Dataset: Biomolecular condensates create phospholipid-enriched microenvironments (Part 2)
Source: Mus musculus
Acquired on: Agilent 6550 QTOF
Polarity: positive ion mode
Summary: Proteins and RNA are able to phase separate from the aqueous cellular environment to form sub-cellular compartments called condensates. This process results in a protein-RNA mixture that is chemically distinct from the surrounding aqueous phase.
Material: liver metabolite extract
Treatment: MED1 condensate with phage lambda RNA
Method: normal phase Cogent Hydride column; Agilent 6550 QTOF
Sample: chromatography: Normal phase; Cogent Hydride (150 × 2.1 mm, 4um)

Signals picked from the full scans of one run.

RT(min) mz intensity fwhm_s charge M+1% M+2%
1.41 543.3 3.1e5 5 1 35 -
1.41 392.3 1.3e5 5 - - -
1.43 414.2 4.3e4 6 - - -
1.44 393.3 1.5e7 6 1 24 3
1.44 376.3 6.3e6 6 1 21 3
1.44 751.5 3.6e5 4 1 47 12
1.44 434.3 1.9e5 6 1 28 -
1.44 768.5 1.2e5 4 1 48 -
1.44 696.2 9.8e4 6 1 31 -
1.44 421.3 9.7e4 12 1 28 -
1.44 256.2 5.9e4 5 - - -
1.46 338.3 5.7e6 8 1 22 3
1.46 228.2 1.7e6 7 1 14 -
1.46 244.2 8.7e5 7 1 15 -
1.46 209.2 3.0e5 4 1 16 -
1.46 198.2 2.3e5 4 - - -
1.46 771.6 1.9e5 5 1 50 13
1.46 254.2 1.1e5 8 - - -
1.46 211.2 9.6e4 4 - - -
1.46 193.2 8.1e4 4 - - -
1.46 163.1 7.8e4 4 - - -
1.46 337.3 5.9e4 5 - - -
1.46 424.3 5.1e4 12 - - -
1.46 272.2 4.9e4 6 - - -
1.46 175.1 4.5e4 8 - - -
1.47 226.2 2.4e6 7 1 15 -
1.47 675.7 4.8e5 7 1 53 14
1.47 208.2 3.5e5 7 - - -
1.47 444.4 2.3e5 6 - - -
1.47 399.2 2.3e5 6 1 19 22
1.47 191.1 1.5e5 7 1 17 -
1.47 310.3 1.3e5 8 - - -
1.47 173.1 1.2e5 7 - - -
1.47 242.2 8.0e4 15 - - -
1.47 242.2 6.0e4 8 - - -
1.47 431.4 5.8e4 5 1 25 -
1.47 95.1 5.6e4 18 - - -
1.47 224.2 4.6e4 7 - - -
1.49 415.2 2.1e5 9 1 25 14
1.49 412.4 3.9e4 3 - - -
1.51 352.3 1.3e6 7 1 23 29
1.51 480.3 1.3e5 5 - - -
1.51 432.2 1.1e5 9 1 28 -
1.51 409.3 9.2e4 6 - - -
1.51 348.3 9.0e4 3 1 38 -
1.51 533.3 8.8e4 5 - - -
1.51 334.3 8.0e4 6 1 33 -
1.51 282.3 6.5e4 7 - - -
1.51 498.3 6.5e4 6 - - -
1.51 212.2 3.8e4 11 - - -
1.52 336.3 1.5e6 4 1 23 -
1.52 387.2 8.8e5 6 1 23 4
1.52 404.2 4.0e5 6 1 26 5
1.52 445.2 8.8e4 7 1 30 -
1.52 412.4 6.0e4 6 1 31 -
1.52 297.2 5.3e4 6 - - -
1.52 172.1 5.1e4 7 - - -
1.52 170.1 4.3e4 9 - - -
1.52 105.1 4.1e4 7 - - -
1.52 326.3 3.7e4 5 - - -
1.52 267.2 3.7e4 14 - - -
1.54 366.3 1.5e5 9 1 26 -
1.54 319.3 5.5e4 5 1 28 20
1.54 448.4 4.5e4 3 - - -
1.54 324.3 4.2e4 5 - - -
1.54 308.3 3.9e4 9 1 33 -
1.54 109.1 3.8e4 12 - - -
1.56 368.3 3.0e5 8 1 24 -
1.56 400.3 1.1e5 6 1 27 -
1.56 298.3 1.1e5 5 - - -
1.56 417.3 1.1e5 7 1 30 -
1.56 422.4 6.3e4 5 1 38 -
1.56 313.3 4.0e4 5 1 31 -
1.57 370.3 4.8e5 7 1 26 16
1.57 350.3 2.0e5 9 1 26 -
1.57 394.4 1.6e5 6 1 30 7
1.57 296.3 1.2e5 6 - - -
1.57 384.3 8.3e4 11 - - -
1.57 377.3 5.6e4 6 - - -
1.57 297.2 5.4e4 12 1 25 -
1.57 428.4 4.2e4 12 - - -
1.57 325.3 3.9e4 14 - - -
1.57 492.4 3.9e4 4 - - -
1.59 372.3 2.7e5 4 1 24 -
1.59 256.2 1.3e5 6 - - -
1.59 280.3 1.0e5 8 1 24 -
1.59 255.2 8.2e4 9 - - -
1.59 300.3 7.7e4 5 1 28 -
1.59 123.1 7.3e4 15 - - -
1.59 255.2 4.9e4 12 - - -
1.59 402.3 4.6e4 6 1 29 -
1.59 299.2 4.5e4 56 - - -
1.59 97.1 4.4e4 16 - - -
1.59 165.1 4.4e4 9 - - -
1.61 438.4 9.9e4 3 - - -
1.61 380.3 4.5e4 6 1 30 -
1.61 458.3 4.0e4 6 1 47 -
1.61 382.3 3.9e4 13 - - -
1.62 229.2 2.2e5 6 - - -
1.62 386.3 2.1e5 9 1 27 -
